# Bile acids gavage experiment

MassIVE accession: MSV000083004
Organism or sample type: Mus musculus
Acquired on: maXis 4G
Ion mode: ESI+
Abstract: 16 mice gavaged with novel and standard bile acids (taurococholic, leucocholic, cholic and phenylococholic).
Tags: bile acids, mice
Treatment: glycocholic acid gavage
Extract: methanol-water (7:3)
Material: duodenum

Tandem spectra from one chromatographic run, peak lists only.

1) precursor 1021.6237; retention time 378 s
520.3370|100; 184.0743|65; 521.3406|29; 542.3199|16
544.3353|8; 522.3450|5; 543.3222|4; 185.0789|3
494.3201|2; 504.3081|2; 545.3408|2; 502.3236|2
361.2751|2; 483.2447|1

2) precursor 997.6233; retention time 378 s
520.3373|100; 184.0744|80; 521.3405|25; 482.3220|6
185.0780|5; 522.3421|4; 542.3247|2; 494.3218|2
337.2742|2; 502.3230|1; 104.1086|1; 478.2931|1

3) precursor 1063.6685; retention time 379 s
184.0746|100; 544.3376|84; 520.3384|82; 542.3202|56
1063.6710|33; 545.3424|24; 521.3414|23; 543.3236|17
1061.6516|10; 483.2484|8; 566.3199|6; 590.3221|5
546.3425|5; 185.0770|5

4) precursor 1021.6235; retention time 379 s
544.3372|100; 184.0748|77; 542.3201|30; 545.3403|30
520.3389|13; 543.3211|9; 546.3430|5; 521.3421|4
185.0768|4; 483.2478|3; 566.3160|2; 500.2670|2
526.3300|2; 478.2913|2

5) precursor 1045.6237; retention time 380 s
568.3378|100; 184.0742|79; 569.3423|36; 566.3223|20
520.3356|15; 567.3233|8; 544.3366|8; 542.3175|6
185.0773|6; 570.3428|5; 521.3428|5; 478.2896|5
545.3404|3; 522.3430|3

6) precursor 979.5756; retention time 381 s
502.2909|100; 478.2899|81; 500.2735|64; 361.2722|29
503.2933|27; 337.2725|24; 479.2941|20; 501.2751|19
484.2792|13; 460.2795|11; 362.2791|9; 457.2292|6
504.2955|5; 338.2762|5

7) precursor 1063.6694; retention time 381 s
542.3261|100; 184.0737|72; 520.3375|69; 544.3383|68
1063.6815|37; 521.3444|26; 543.3246|25; 104.1108|19
545.3412|16; 478.2842|11; 590.3099|11; 546.3365|10
483.2420|9; 566.3216|9

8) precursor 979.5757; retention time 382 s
502.2902|100; 478.2905|68; 361.2715|33; 337.2704|29
503.2952|20; 479.2915|19; 484.2800|14; 460.2786|12
500.2747|9; 520.3406|8; 362.2751|6; 216.0638|4
461.2790|4; 504.2978|4

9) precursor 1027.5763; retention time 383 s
520.3374|100; 521.3419|65; 542.3203|50; 522.3431|34
526.2947|15; 104.1119|12; 543.3226|11; 184.0751|10
502.2903|9; 523.3483|7; 503.2987|4; 544.3371|4
385.2758|3; 545.3418|3

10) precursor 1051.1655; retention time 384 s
520.3379|100; 521.3384|49; 542.3202|44; 544.3383|20
569.3427|17; 1039.6697|13; 568.3378|13; 543.3234|12
522.3443|12; 545.3434|11; 1040.6832|8; 566.3140|6
570.3477|6; 526.2945|6

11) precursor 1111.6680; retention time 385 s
544.3357|100; 568.3371|97; 542.3198|89; 590.3219|72
104.1115|49; 1111.6709|45; 520.3403|36; 569.3478|35
545.3378|35; 543.3232|33; 566.3228|32; 1109.6604|29
591.3235|25; 184.0766|20

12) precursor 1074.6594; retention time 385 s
542.3195|100; 520.3414|93; 544.3352|63; 545.3434|61
543.3295|41; 568.3386|34; 569.3339|34; 521.3426|28
478.2972|27; 566.3194|26; 1061.6471|20; 567.3166|17
184.0741|11; 502.2936|10

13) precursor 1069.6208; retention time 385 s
544.3381|100; 542.3203|71; 520.3409|69; 545.3426|49
521.3420|48; 568.3375|39; 104.1110|36; 184.0748|32
546.3490|24; 543.3217|22; 522.3472|20; 569.3464|18
1065.6826|15; 590.3159|14

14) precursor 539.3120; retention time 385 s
483.2462|100; 104.1111|47; 146.9833|9; 484.2485|6
184.0732|5; 337.2692|5; 86.1008|3; 502.3287|2
439.2200|1

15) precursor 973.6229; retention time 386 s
520.3381|100; 521.3400|28; 184.0741|13; 104.1111|7
313.2734|5; 522.3450|5; 502.3300|3; 454.2957|2
500.2707|2; 542.3200|1; 314.2766|1

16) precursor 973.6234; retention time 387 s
520.3374|100; 496.3372|88; 184.0741|80; 521.3395|30
497.3384|24; 518.3199|13; 104.1100|7; 313.2749|5
498.3451|4; 543.3179|4; 185.0773|4; 522.3414|4
502.3264|4; 496.2799|3

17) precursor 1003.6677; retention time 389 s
184.0736|100; 496.3394|81; 518.3192|50; 497.3444|32
520.3348|18; 542.3168|17; 506.3575|17; 508.3376|14
519.3256|11; 521.3428|11; 544.3342|10; 104.1120|9
498.3437|8; 509.3414|7

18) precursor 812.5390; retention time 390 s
518.3215|100; 459.2495|47; 519.3246|25; 184.0744|22
146.9844|14; 460.2514|10; 520.3300|8; 313.2734|6
104.1089|5; 314.2754|3; 542.3150|2; 461.2443|2
483.2477|2; 518.2336|2

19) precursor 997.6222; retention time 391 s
184.0745|100; 520.3372|57; 496.3414|54; 542.3190|54
518.3213|48; 546.3520|39; 544.3386|32; 521.3392|21
497.3435|20; 543.3208|15; 547.3600|12; 519.3260|12
498.3407|11; 185.0746|10

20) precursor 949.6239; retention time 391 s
496.3374|100; 184.0742|92; 497.3396|27; 185.0777|5
498.3440|5; 518.3172|4; 478.3303|2; 476.2760|2
494.3182|2; 498.2616|2; 104.1109|2; 542.3248|1
313.2708|1; 454.2943|1

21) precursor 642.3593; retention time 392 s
339.2867|100; 188.0938|47; 340.2942|23; 220.0367|20
294.0712|18; 152.0736|16; 140.0728|15; 558.3199|13
541.3231|12; 540.3107|11; 206.1046|10; 170.0834|9
588.3269|9; 151.0780|7

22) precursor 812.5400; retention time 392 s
518.3223|100; 184.0747|81; 459.2411|42; 519.3246|34
313.2729|14; 520.3217|12; 146.9770|9; 460.2525|9
185.0790|7; 147.9886|7; 455.2931|7; 186.0832|6
543.3267|6; 104.0970|6

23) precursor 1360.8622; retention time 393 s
907.5771|100; 454.2897|66; 908.5800|47; 909.5823|14
455.2912|14; 1360.8671|4; 436.2812|2; 910.5934|2
456.2963|2; 313.2707|1

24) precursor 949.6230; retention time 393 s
496.3375|100; 497.3412|26; 184.0742|23; 498.3449|4
104.1116|2; 478.3285|2; 498.2531|2; 476.2740|2
454.2866|1; 185.0777|1; 518.3195|1

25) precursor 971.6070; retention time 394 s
496.3363|100; 518.3189|90; 519.3246|25; 497.3385|19
520.3329|18; 104.1116|15; 184.0740|12; 459.2438|8
498.3414|3; 521.3381|3; 478.3268|3; 185.0785|2
460.2456|2; 454.2862|1

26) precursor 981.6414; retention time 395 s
518.3179|100; 496.3358|59; 497.3398|24; 519.3236|22
498.3414|6; 520.3182|4; 971.6001|3; 599.4265|2
496.2871|2; 519.2719|2; 478.3232|2; 499.3489|2
488.2577|2; 518.2126|2

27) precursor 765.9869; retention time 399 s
518.3179|100; 104.1107|47; 496.3348|37; 184.0747|25
519.3213|23; 522.3486|15; 459.2420|10; 544.3329|9
497.3409|7; 460.2443|6; 520.3231|6; 523.3543|4
185.0771|3; 86.1022|2

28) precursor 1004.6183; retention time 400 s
496.3382|100; 522.3536|39; 184.0743|32; 497.3413|25
518.3212|17; 523.3578|12; 104.1112|8; 519.3218|5
498.3439|5; 185.0783|4; 520.3394|4; 478.3309|3
459.2460|2; 521.3440|2

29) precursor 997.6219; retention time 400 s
518.3209|100; 496.3386|81; 497.3422|69; 498.3444|30
184.0747|30; 522.3534|28; 519.3253|26; 520.3358|23
104.1115|21; 993.6822|13; 459.2461|10; 499.3495|5
523.3581|5; 994.6755|4

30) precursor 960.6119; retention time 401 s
480.3066|100; 339.2884|30; 481.3098|28; 462.2957|17
340.2917|7; 482.3155|5; 463.2980|4; 419.2537|3
308.2950|2; 216.0637|1; 464.3027|1

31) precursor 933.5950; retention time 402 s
496.3381|100; 454.2919|41; 480.3075|41; 497.3402|31
313.2728|16; 339.2868|15; 104.1109|12; 462.2985|11
436.2799|9; 184.0754|9; 481.3141|8; 455.2949|8
518.3278|4; 314.2777|4

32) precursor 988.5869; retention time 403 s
496.3372|100; 480.3072|94; 339.2869|36; 497.3392|22
481.3108|21; 462.2943|16; 522.3505|14; 104.1114|11
184.0744|10; 340.2902|8; 544.3372|7; 502.2845|5
518.3215|5; 216.0628|4

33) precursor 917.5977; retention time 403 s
480.3056|100; 339.2890|48; 438.2974|45; 462.2926|24
481.3141|14; 340.2909|13; 439.2976|10; 419.2537|7
463.2982|4; 308.2910|4; 216.0643|4; 420.2875|4
482.3537|3; 284.2935|3

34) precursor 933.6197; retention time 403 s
496.3369|100; 497.3413|24; 184.0769|11; 480.3093|8
454.2946|7; 104.1108|6; 498.3390|6; 522.3531|5
339.2855|3; 544.3361|3; 438.2922|3; 436.2802|3
481.3079|3; 462.2875|2

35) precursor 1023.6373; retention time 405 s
544.3330|100; 522.3536|67; 523.3544|37; 545.3383|30
497.3403|22; 518.3168|21; 496.3347|20; 104.1120|20
498.3425|18; 1019.6911|18; 524.3564|16; 184.0747|15
546.3503|10; 1020.7023|6

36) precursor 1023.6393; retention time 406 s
544.3350|100; 522.3529|50; 545.3386|33; 523.3561|21
497.3372|21; 104.1113|20; 496.3375|20; 518.3203|16
524.3580|13; 184.0733|11; 498.3447|9; 485.2656|9
1019.6920|8; 546.3494|8

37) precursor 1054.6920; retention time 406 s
544.3351|100; 545.3375|31; 522.3513|21; 523.3568|9
480.3044|8; 546.3424|7; 1043.7046|7; 104.1112|3
1044.7118|3; 1052.6013|2; 524.3481|2; 518.3134|2
1039.6824|1; 496.3307|1

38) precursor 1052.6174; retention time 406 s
544.3359|100; 545.3369|28; 522.3544|23; 523.3568|8
104.1107|8; 485.2598|6; 546.3389|6; 480.3073|5
518.3212|4; 184.0751|3; 524.3625|3; 481.3006|3
1039.6736|2; 1043.7054|2

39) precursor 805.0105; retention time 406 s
544.3366|100; 104.1119|41; 485.2583|18; 522.3590|18
545.3372|17; 184.0669|17; 518.3256|8; 544.2584|7
486.2712|6; 544.5317|5; 133.0926|4; 438.2845|4
568.3541|4; 522.2836|4

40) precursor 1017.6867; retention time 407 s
522.3522|100; 496.3375|94; 1017.6889|31; 523.3580|30
497.3407|25; 184.0736|16; 104.1110|14; 544.3326|9
337.2739|6; 518.3180|5; 524.3560|5; 510.3526|5
504.3430|4; 498.3442|4

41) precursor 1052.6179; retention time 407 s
544.3343|100; 522.3512|32; 545.3392|28; 485.2640|10
104.1115|9; 523.3539|7; 546.3385|6; 480.3071|6
184.0782|5; 518.3201|4; 496.3306|4; 524.3654|4
532.3281|3; 756.5433|3

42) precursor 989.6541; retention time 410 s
522.3539|100; 523.3580|32; 496.3359|13; 480.3031|8
339.2888|6; 544.3384|6; 184.0736|6; 524.3569|5
468.3069|5; 104.1110|4; 510.3539|4; 481.3126|3
518.3176|3; 462.2954|3

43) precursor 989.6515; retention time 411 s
522.3534|100; 523.3566|30; 496.3373|16; 480.3037|14
104.1110|11; 524.3594|9; 184.0743|7; 464.3069|7
518.3193|6; 544.3368|6; 339.2819|5; 497.3452|5
481.3081|4; 468.3055|4

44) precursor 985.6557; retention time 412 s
522.3548|100; 523.3558|30; 518.3217|14; 184.0770|13
464.3144|12; 480.3047|11; 339.2854|9; 544.3383|7
524.3546|6; 506.3213|4; 104.1094|4; 476.2722|4
508.3724|4; 504.3543|4

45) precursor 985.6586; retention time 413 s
522.3521|100; 523.3555|31; 104.1104|27; 518.3201|24
480.3059|16; 544.3356|15; 464.3078|15; 339.2880|14
510.3523|13; 184.0736|10; 508.3740|10; 519.3197|9
459.2380|7; 532.3278|6

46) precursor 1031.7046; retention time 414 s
522.3546|100; 510.3514|80; 518.3141|32; 523.3561|28
532.3380|27; 104.1116|25; 544.3433|25; 511.3567|24
184.0757|20; 1031.7043|19; 519.3231|14; 548.3676|11
533.3380|8; 512.3601|8

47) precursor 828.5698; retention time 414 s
532.3356|100; 473.2610|32; 533.3439|28; 104.1125|27
530.3477|6; 474.2630|5; 531.3665|5; 518.3154|4
471.2816|4; 146.9862|4; 532.2529|3; 194.9994|3
105.1131|3; 544.3245|3

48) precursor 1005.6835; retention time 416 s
496.3401|100; 522.3561|80; 518.3174|54; 104.1108|41
497.3406|36; 184.0712|31; 510.3503|26; 544.3541|20
523.3594|19; 480.3050|17; 1005.6921|16; 570.3439|14
524.3658|11; 524.2922|11

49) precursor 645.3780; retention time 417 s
341.3027|100; 188.0924|41; 342.3062|24; 560.3317|13
206.1034|13; 152.0725|12; 542.3192|11; 122.0647|11
220.0367|10; 294.0735|9; 140.0724|9; 170.0832|7
189.0977|5; 561.3407|5

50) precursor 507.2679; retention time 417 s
184.0741|100; 104.1108|34; 195.0035|12; 125.0039|12
337.2720|11; 176.9967|6; 313.2756|6; 86.1022|5
327.2878|5; 98.9899|4; 155.0145|3; 95.0885|3
173.0245|3; 109.1038|3

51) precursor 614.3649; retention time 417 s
341.3031|100; 342.3068|18; 339.2902|15; 158.0807|11
485.2680|8; 558.3205|7; 220.0391|6; 544.3419|6
140.0714|6; 317.2140|6; 267.2746|6; 95.0888|5
251.1838|5; 295.1340|4

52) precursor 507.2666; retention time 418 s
184.0743|100; 104.1104|23; 195.0047|22; 125.0031|9
337.2754|8; 313.2712|7; 155.0141|7; 95.0900|5
269.0402|5; 176.9913|5; 86.1017|5; 98.9901|4
327.2863|3; 123.1208|3

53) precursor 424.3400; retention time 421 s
85.0336|100; 144.1024|82; 424.3390|65; 95.0919|18
147.1193|12; 133.1089|9; 135.1212|8; 161.1304|8
111.0838|8; 119.0899|8; 123.1223|7; 79.0512|7
125.0973|7; 85.0091|6

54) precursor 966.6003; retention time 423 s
341.3023|100; 482.3207|26; 342.3057|25; 483.3228|8
313.2712|7; 343.3114|2; 484.3242|2; 480.3053|1
464.3118|1

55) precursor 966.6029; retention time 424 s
341.3033|100; 482.3233|28; 342.3063|25; 313.2726|18
483.3262|5; 216.0624|3; 343.3091|3; 449.2667|3
310.3130|2; 467.2745|2; 480.3054|2; 314.2749|2
484.3241|2; 464.3184|2

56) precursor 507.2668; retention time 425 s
195.0040|100; 313.2726|77; 184.0755|48; 176.9929|48
507.2678|47; 341.2985|28; 337.2703|24; 415.2203|23
269.0411|22; 314.2765|11; 123.1193|11; 353.2631|9
489.2690|8; 104.1096|7

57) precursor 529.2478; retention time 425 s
184.0744|100; 185.0771|38; 198.9745|28; 437.1977|19
186.0777|17; 195.0036|11; 337.2706|11; 339.2872|9
473.2639|6; 104.1095|6; 176.9965|6; 438.2167|6
342.3021|5; 529.2450|5

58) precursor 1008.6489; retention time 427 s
524.3698|100; 184.0746|73; 525.3706|30; 546.3474|7
185.0757|5; 522.3584|4; 526.3757|4; 482.3193|2
339.2857|1; 313.2779|1; 529.2480|1; 186.0765|1
506.3672|1; 184.0308|1

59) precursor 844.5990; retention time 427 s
546.3479|100; 547.3549|37; 487.2783|27; 488.2812|11
548.3566|9; 146.9859|8; 184.0747|5; 544.3250|5
86.1020|5; 104.1129|4; 546.2453|3; 342.3066|2
518.3253|2; 164.9957|2

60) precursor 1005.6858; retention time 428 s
524.3680|100; 184.0740|66; 525.3702|30; 522.3494|8
526.2827|6; 526.3727|5; 523.3566|4; 185.0785|4
546.3579|4; 482.3194|4; 341.3039|2; 483.3291|2
506.3545|2; 104.1125|2
